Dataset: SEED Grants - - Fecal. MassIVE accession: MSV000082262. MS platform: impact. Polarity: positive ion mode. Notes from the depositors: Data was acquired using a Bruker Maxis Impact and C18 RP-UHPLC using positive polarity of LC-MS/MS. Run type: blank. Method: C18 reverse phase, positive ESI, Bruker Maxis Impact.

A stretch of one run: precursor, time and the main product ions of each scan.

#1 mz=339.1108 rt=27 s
m/z	intensidad
105.0358	0.126
163.0756	0.046
258.9607	0.057
269.9214	0.043
290.9033	0.060
295.9204	0.088
296.9117	0.039
299.9030	0.056
308.9107	0.092
337.1055	1.000
339.1082	0.054

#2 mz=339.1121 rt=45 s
m/z	intensidad
105.0354	0.143
163.0760	0.116
258.9614	0.058
269.9194	0.050
290.8998	0.095
295.9222	0.034
299.8986	0.044
308.9038	0.104
313.9311	0.037
314.9343	0.037
337.0509	0.036
337.1057	1.000
339.1160	0.037

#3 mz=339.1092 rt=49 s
m/z	intensidad
105.0333	0.075
163.0766	0.100
215.0244	0.036
260.9175	0.030
269.9188	0.033
272.8816	0.041
290.8980	0.080
291.8980	0.031
295.9185	0.070
296.9135	0.036
299.9047	0.050
300.9056	0.031
308.9067	0.090
310.9086	0.036
313.9313	0.037
337.1061	1.000
339.1117	0.070

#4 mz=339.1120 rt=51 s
m/z	intensidad
105.0358	0.092
163.0757	0.086
230.9366	0.036
258.9649	0.035
290.8976	0.073
295.9154	0.063
299.9010	0.037
308.9108	0.103
337.1064	1.000
339.1076	0.039

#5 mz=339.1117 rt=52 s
m/z	intensidad
105.0320	0.037
163.0742	0.055
258.9637	0.061
262.9121	0.030
269.9200	0.035
290.8968	0.106
295.9176	0.035
296.9102	0.038
298.8942	0.030
299.9025	0.033
308.9128	0.097
312.9279	0.036
313.9282	0.046
314.9243	0.039
331.2068	0.035
337.1059	1.000
339.1091	0.030

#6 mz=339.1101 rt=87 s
m/z	intensidad
105.0346	0.114
163.0758	0.030
260.9154	0.030
267.9167	0.038
269.9240	0.030
290.8980	0.085
294.9206	0.033
295.9164	0.056
296.9156	0.062
299.9059	0.045
308.9058	0.074
313.9267	0.041
314.9278	0.056
337.1056	1.000
339.1133	0.033

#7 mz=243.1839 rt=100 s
m/z	intensidad
81.0683	0.054
84.0833	0.108
102.0919	1.000
103.0944	0.050
105.0310	0.048
123.1174	0.351
128.1089	0.056
174.9851	0.052
184.1719	0.086
217.0712	0.053
221.9278	0.051
230.9328	0.102
234.9549	0.070
239.9363	0.122

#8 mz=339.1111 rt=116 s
m/z	intensidad
105.0347	0.074
163.0761	0.070
258.9608	0.045
269.9228	0.048
276.9720	0.037
290.9030	0.147
294.9190	0.063
299.9018	0.056
308.9092	0.142
313.9315	0.073
314.9211	0.038
318.9383	0.034
337.1071	1.000
339.1106	0.064

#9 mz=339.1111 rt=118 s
m/z	intensidad
105.0339	0.102
163.0778	0.066
258.9617	0.041
260.9111	0.049
290.8985	0.080
299.9026	0.077
308.9055	0.082
312.9300	0.032
313.9279	0.031
337.1045	1.000
339.1140	0.056

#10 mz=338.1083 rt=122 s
m/z	intensidad
215.0281	0.086
276.9106	0.198
290.9014	0.163
294.9182	0.803
295.9186	0.110
296.9193	0.140
300.9017	0.084
308.9093	0.248
312.9272	0.346
313.9315	0.115
338.1080	1.000

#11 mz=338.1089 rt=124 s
m/z	intensidad
258.9013	0.138
276.9095	0.222
281.8958	0.077
290.8972	0.183
294.9193	1.000
295.9158	0.084
296.9152	0.161
297.9030	0.093
307.9117	0.084
308.9072	0.240
312.9312	0.725
313.9294	0.099
314.9247	0.157
338.1106	0.844

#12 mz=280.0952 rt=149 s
m/z	intensidad
92.0513	0.342
93.0530	0.032
95.0624	0.041
108.0455	0.557
109.0477	0.047
120.0589	0.037
122.0723	0.099
124.0879	1.000
125.0735	0.047
125.0903	0.090
156.0126	0.559
157.0136	0.044
186.0334	0.147
204.0444	0.606
205.0480	0.100
206.0401	0.032
213.1136	0.210
214.1180	0.031
236.9499	0.073
280.0937	0.033

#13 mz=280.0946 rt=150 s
m/z	intensidad
92.0507	0.362
93.0558	0.043
95.0613	0.045
108.0455	0.587
109.0489	0.048
110.0613	0.056
122.0721	0.079
123.0791	0.044
124.0879	1.000
125.0732	0.040
125.0907	0.090
156.0125	0.464
157.0154	0.051
186.0341	0.159
204.0446	0.561
205.0472	0.062
213.1143	0.189

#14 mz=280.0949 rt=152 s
m/z	intensidad
92.0508	0.389
93.0558	0.047
95.0618	0.051
108.0455	0.585
109.0485	0.052
110.0609	0.056
122.0723	0.077
123.0788	0.036
124.0879	1.000
125.0749	0.035
125.0904	0.086
156.0124	0.454
157.0153	0.044
186.0340	0.135
204.0446	0.531
205.0470	0.058
213.1144	0.174
214.1173	0.030

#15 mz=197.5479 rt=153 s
m/z	intensidad
92.0515	0.108
93.0578	0.077
105.0345	0.156
106.9934	0.090
107.0626	0.076
108.0454	0.133
120.9552	0.065
125.0041	0.088
138.9644	0.204
140.9597	0.058
154.0612	0.067
156.9749	0.413
158.9703	0.224
162.0345	0.076
174.9834	1.000
175.9726	0.059
176.9810	0.418
178.9997	0.091
180.0445	0.393
182.0241	0.063
192.9856	0.108
194.9945	0.109

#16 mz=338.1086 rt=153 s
m/z	intensidad
254.9324	0.107
258.9619	0.102
276.9073	0.360
290.9013	0.165
294.9185	0.760
295.9241	0.191
296.9168	0.100
299.9048	0.131
308.9066	0.124
312.9324	0.842
314.9317	0.165
317.9319	0.170
320.9076	0.102
338.1093	1.000

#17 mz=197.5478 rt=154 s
m/z	intensidad
92.0511	0.070
93.0571	0.050
105.0350	0.104
106.9939	0.089
107.0614	0.110
108.0454	0.218
120.9558	0.048
138.9639	0.176
140.9599	0.048
156.0144	0.084
156.9745	0.417
158.9728	0.122
162.0361	0.113
164.0163	0.055
171.0484	0.065
174.9834	1.000
176.9793	0.275
179.0006	0.067
180.0452	0.431
182.0240	0.066
192.9882	0.110
194.9921	0.094

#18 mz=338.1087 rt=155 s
m/z	intensidad
250.9443	0.147
276.9099	0.223
290.8969	0.235
294.9215	1.000
295.9175	0.154
296.9169	0.179
308.9050	0.188
312.9308	0.709
314.9267	0.276
338.1074	0.868

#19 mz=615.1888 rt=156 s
m/z	intensidad
301.0740	0.138
337.1059	1.000
338.1091	0.204

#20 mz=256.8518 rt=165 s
m/z	intensidad
81.0699	0.102
84.0836	0.101
98.9866	0.039
99.0464	0.044
102.0923	0.623
123.1175	0.268
128.1064	0.061
145.0503	0.218
158.9255	0.067
176.9363	0.041
198.9315	0.109
202.1082	0.263
215.0246	0.042
216.9418	0.190
230.9304	0.055
234.9067	0.038
234.9519	1.000
235.9516	0.095
236.9498	0.142
248.9393	0.073
252.9558	0.272
254.9520	0.046

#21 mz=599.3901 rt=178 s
m/z	intensidad
102.0923	0.433
103.0955	0.019
123.1182	0.107
128.1096	0.056
159.0673	0.031
166.1584	0.042
184.1685	0.039
202.1074	0.059
216.1238	0.325
217.1264	0.045
242.1376	0.020
298.2012	0.195
299.2089	0.052
302.1978	0.087
303.1964	0.024
324.2167	0.025
385.2703	0.252
386.2746	0.083
416.2310	0.071
417.2334	0.024
467.3506	0.028
599.3917	1.000

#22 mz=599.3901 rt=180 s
m/z	intensidad
84.0833	0.042
102.0927	0.576
103.0945	0.042
115.0445	0.039
123.1174	0.147
128.1066	0.064
159.0665	0.053
166.1577	0.074
184.1720	0.100
202.1112	0.072
216.1234	0.284
217.1286	0.067
298.2026	0.285
302.1961	0.118
324.2188	0.041
337.1078	0.043
385.2704	0.405
386.2721	0.069
416.2282	0.102
478.7956	0.037
567.3613	0.123
599.3912	1.000

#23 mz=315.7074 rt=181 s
m/z	intensidad
102.0930	0.057
105.0344	0.370
106.0378	0.034
149.0609	1.000
150.0647	0.148

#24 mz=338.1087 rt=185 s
m/z	intensidad
105.0346	0.086
197.0058	0.089
258.9054	0.121
272.8890	0.094
276.9104	0.129
286.9286	0.100
290.8993	0.135
294.9174	0.698
296.9211	0.079
302.8881	0.090
308.9119	0.146
312.9301	0.843
313.9367	0.128
338.1087	1.000

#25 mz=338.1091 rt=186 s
m/z	intensidad
276.9099	0.221
278.9073	0.081
290.9037	0.116
294.9195	1.000
296.9170	0.077
299.9078	0.089
308.9063	0.240
309.9113	0.114
312.9286	0.434
313.9296	0.155
314.9216	0.118
338.1071	0.572

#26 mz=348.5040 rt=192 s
m/z	intensidad
58.9653	0.040
81.0699	0.067
84.0825	0.044
95.0851	0.049
99.0457	0.152
101.0231	0.051
102.0921	0.135
105.0341	0.044
115.0392	0.081
123.1177	0.207
143.0954	0.103
145.0506	0.501
159.0659	0.103
162.0747	0.043
202.1075	1.000
203.1099	0.085
216.1230	0.373
217.1297	0.065
228.1227	0.044
260.9224	0.040
308.9113	0.053
324.2211	0.068

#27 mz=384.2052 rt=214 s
m/z	intensidad
89.0588	0.089
290.8931	0.081
314.8839	0.084
336.9197	0.160
381.1972	0.081
381.6973	0.223
384.2047	1.000

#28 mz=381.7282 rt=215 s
m/z	intensidad
89.0602	0.756
207.0566	0.561
218.1021	0.494
233.0692	0.695
240.1126	0.463
251.0799	0.847
277.0965	1.000
318.8846	0.500
331.2170	0.475
337.6694	0.573
359.1866	0.683
359.6905	0.780
359.8740	0.475

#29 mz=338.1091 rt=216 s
m/z	intensidad
105.0373	0.090
149.0575	0.105
230.9301	0.092
258.8979	0.108
258.9576	0.153
269.9203	0.145
276.9075	0.343
292.8982	0.090
294.9203	0.896
295.9191	0.134
296.9158	0.140
308.9115	0.160
312.9297	0.518
317.9309	0.112
338.1090	1.000

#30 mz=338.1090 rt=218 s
m/z	intensidad
258.9648	0.179
276.9033	0.418
290.9033	0.242
291.8986	0.126
294.9208	0.830
295.9168	0.122
296.9115	0.159
308.9021	0.201
312.9290	0.613
314.9299	0.158
338.1100	1.000

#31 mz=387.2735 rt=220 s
m/z	intensidad
178.1210	0.196
196.1327	0.031
205.1316	1.000
206.1346	0.141
336.9171	0.068
364.9093	0.036

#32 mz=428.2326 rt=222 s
m/z	intensidad
89.0608	0.071
105.0331	0.028
133.0889	0.045
134.0884	0.027
197.0129	0.029
207.0578	0.038
218.0978	0.055
233.0735	0.044
251.0811	0.031
277.0940	0.035
346.8994	0.028
350.8701	0.028
364.9086	0.028
365.1514	0.031
368.8832	0.036
370.8753	0.035
403.2098	0.046
425.2263	0.177
425.7213	0.180
426.2292	0.042
426.7317	0.039
428.2313	1.000

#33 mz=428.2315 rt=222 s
m/z	intensidad
89.0606	0.106
105.0334	0.067
133.0869	0.059
174.0719	0.052
177.1113	0.050
197.0133	0.061
207.0555	0.054
215.0257	0.049
218.0997	0.046
233.0757	0.084
240.1130	0.044
251.0792	0.065
277.1010	0.050
299.8999	0.045
329.8895	0.076
365.1325	0.057
368.8823	0.056
403.7126	0.050
425.2249	0.200
425.7222	0.207
426.2289	0.130
428.2319	1.000

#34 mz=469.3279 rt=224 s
m/z	intensidad
81.0720	0.076
102.0927	1.000
123.1180	0.327
128.1105	0.055
168.1387	0.062
184.1685	0.092
286.1619	0.165
337.1041	0.064
368.8814	0.058
370.8864	0.063
401.8390	0.045
430.8493	0.047
446.8554	0.049
469.3282	0.975

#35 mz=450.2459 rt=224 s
m/z	intensidad
87.0437	0.023
89.0634	0.027
133.0866	0.048
144.0800	0.026
149.0605	0.055
177.1133	0.035
233.0708	0.045
240.1120	0.023
251.0781	0.028
277.0912	0.030
337.1071	0.032
407.0609	0.031
414.8603	0.063
416.8544	0.025
447.2359	0.247
447.7377	0.120
448.2346	0.045
450.2448	1.000

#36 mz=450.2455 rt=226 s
m/z	intensidad
89.0607	0.075
149.0608	0.099
196.0894	0.069
233.0678	0.055
409.0562	0.049
414.8634	0.070
447.2401	0.166
447.7377	0.167
448.2328	0.049
450.2454	1.000

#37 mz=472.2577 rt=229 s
m/z	intensidad
102.0899	0.057
105.0344	0.055
251.0810	0.069
385.0495	0.070
428.8351	0.056
469.2516	0.151
469.7643	0.079
472.2574	1.000

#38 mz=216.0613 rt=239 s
m/z	intensidad
77.0406	0.111
84.9602	0.139
95.0508	0.078
105.0347	0.802
130.9321	0.126
160.9911	0.161
176.9389	0.146
179.0012	0.488
194.9493	0.119
197.0122	1.000
200.9506	0.191

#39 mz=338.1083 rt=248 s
m/z	intensidad
215.0230	0.209
258.9643	0.158
276.9107	0.248
294.9189	0.649
299.9013	0.152
308.9054	0.234
309.9048	0.148
310.9149	0.173
312.9290	1.000
313.9286	0.150
314.9267	0.201
317.9358	0.195
338.1074	0.947

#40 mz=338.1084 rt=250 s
m/z	intensidad
149.0643	0.134
258.9656	0.145
260.9159	0.178
276.9049	0.257
277.9038	0.142
290.9006	0.200
291.9015	0.203
294.9185	0.971
296.9192	0.159
308.9067	0.145
312.9288	1.000
313.9294	0.197
338.1068	0.975

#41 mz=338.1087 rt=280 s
m/z	intensidad
258.9561	0.111
276.9128	0.183
294.9193	0.716
312.9279	0.365
317.9331	0.102
338.1085	1.000

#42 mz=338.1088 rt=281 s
m/z	intensidad
215.0253	0.186
258.9654	0.184
276.9050	0.274
294.9163	0.462
295.9217	0.250
308.9111	0.263
310.9072	0.184
312.9324	0.439
314.9366	0.162
338.1106	1.000

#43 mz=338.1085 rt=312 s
m/z	intensidad
276.9060	0.125
294.9167	0.314
295.9178	0.099
296.9183	0.118
308.9067	0.273
312.9281	0.279
338.1086	1.000

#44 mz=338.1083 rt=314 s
m/z	intensidad
242.9428	0.115
290.8947	0.227
294.9209	0.372
295.9231	0.114
296.9198	0.117
299.9011	0.209
308.9055	0.314
310.9112	0.114
312.9304	0.272
314.9203	0.139
338.1090	1.000

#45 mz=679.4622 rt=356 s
m/z	intensidad
337.0683	0.026
337.1048	0.157
338.1099	0.025
365.1382	0.226
366.1449	0.075
679.4598	1.000

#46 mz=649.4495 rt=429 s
m/z	intensidad
337.1046	0.357
338.1079	0.052
649.4511	1.000

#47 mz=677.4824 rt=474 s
m/z	intensidad
337.1060	0.076
365.1386	0.097
677.4809	1.000

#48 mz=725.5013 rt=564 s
m/z	intensidad
226.9508	0.035
388.8483	0.037
438.2804	0.039
480.8348	0.037
618.7646	0.037
725.5006	1.000

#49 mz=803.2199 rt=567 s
m/z	intensidad
409.2664	0.032
438.2892	0.038
525.3521	0.036
583.8890	0.033
641.4276	0.027
803.2245	1.000

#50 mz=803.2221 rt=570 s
m/z	intensidad
226.9495	0.025
380.2444	0.034
467.8173	0.028
525.8618	0.027
540.7935	0.023
732.6531	0.022
803.2233	1.000

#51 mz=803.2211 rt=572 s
m/z	intensidad
158.9635	0.025
226.9517	0.040
244.1720	0.022
409.2693	0.036
438.2925	0.023
467.8086	0.019
732.6529	0.023
803.2242	1.000

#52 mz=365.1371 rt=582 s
m/z	intensidad
90.9777	1.000
158.9650	0.708
184.8888	0.054
226.9513	0.244
300.8848	0.122
365.1371	0.766

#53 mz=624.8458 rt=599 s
m/z	intensidad
226.9527	0.035
477.9888	0.038
540.0066	0.102
558.0168	0.036
622.0289	1.000
623.0309	0.160

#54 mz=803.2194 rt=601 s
m/z	intensidad
90.9781	0.017
158.9625	0.020
175.1371	0.015
216.9233	0.020
226.9514	0.083
270.9743	0.011
381.2538	0.011
409.2671	0.016
415.8663	0.012
467.3068	0.013
525.3492	0.015
554.3759	0.013
799.7565	0.011
800.5346	0.022
803.2239	1.000

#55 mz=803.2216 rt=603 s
m/z	intensidad
158.9617	0.018
226.9500	0.102
265.9601	0.017
362.9247	0.014
380.2424	0.021
438.2837	0.019
467.3120	0.015
496.3272	0.014
583.8976	0.011
612.9130	0.016
780.1865	0.014
799.7473	0.012
799.9448	0.010
800.3491	0.013
800.8190	0.011
803.2234	1.000

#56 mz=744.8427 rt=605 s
m/z	intensidad
90.9796	0.065
129.9858	0.057
158.9644	0.066
226.9517	0.249
265.9626	0.224
409.2743	0.061
725.5011	0.065
744.8479	1.000

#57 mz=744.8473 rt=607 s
m/z	intensidad
129.9830	0.040
158.9655	0.070
226.9512	0.135
265.9624	0.147
409.2623	0.059
744.8447	1.000

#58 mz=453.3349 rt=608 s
m/z	intensidad
129.9881	0.047
184.8871	0.050
187.0370	1.000
188.0406	0.109
453.3335	0.191

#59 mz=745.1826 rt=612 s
m/z	intensidad
129.9855	0.029
158.9647	0.039
216.9239	0.030
226.9518	0.093
265.9635	0.068
266.9614	0.019
362.9301	0.032
409.2622	0.025
709.9832	0.021
720.7102	0.018
742.3091	0.021
745.1805	1.000

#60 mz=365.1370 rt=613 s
m/z	intensidad
90.9776	1.000
158.9651	0.783
184.8892	0.046
226.9524	0.379
243.0960	0.045
365.1374	0.550

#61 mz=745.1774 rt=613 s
m/z	intensidad
226.9519	0.094
265.9631	0.113
362.9292	0.020
380.2448	0.027
467.3048	0.030
496.3388	0.021
745.1821	1.000

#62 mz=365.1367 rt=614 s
m/z	intensidad
90.9782	1.000
158.9657	0.600
226.9516	0.225
243.0952	0.053
365.1385	0.575

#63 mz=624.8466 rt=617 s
m/z	intensidad
226.9502	0.037
477.9869	0.046
540.0052	0.105
558.0121	0.044
622.0287	1.000
623.0327	0.158
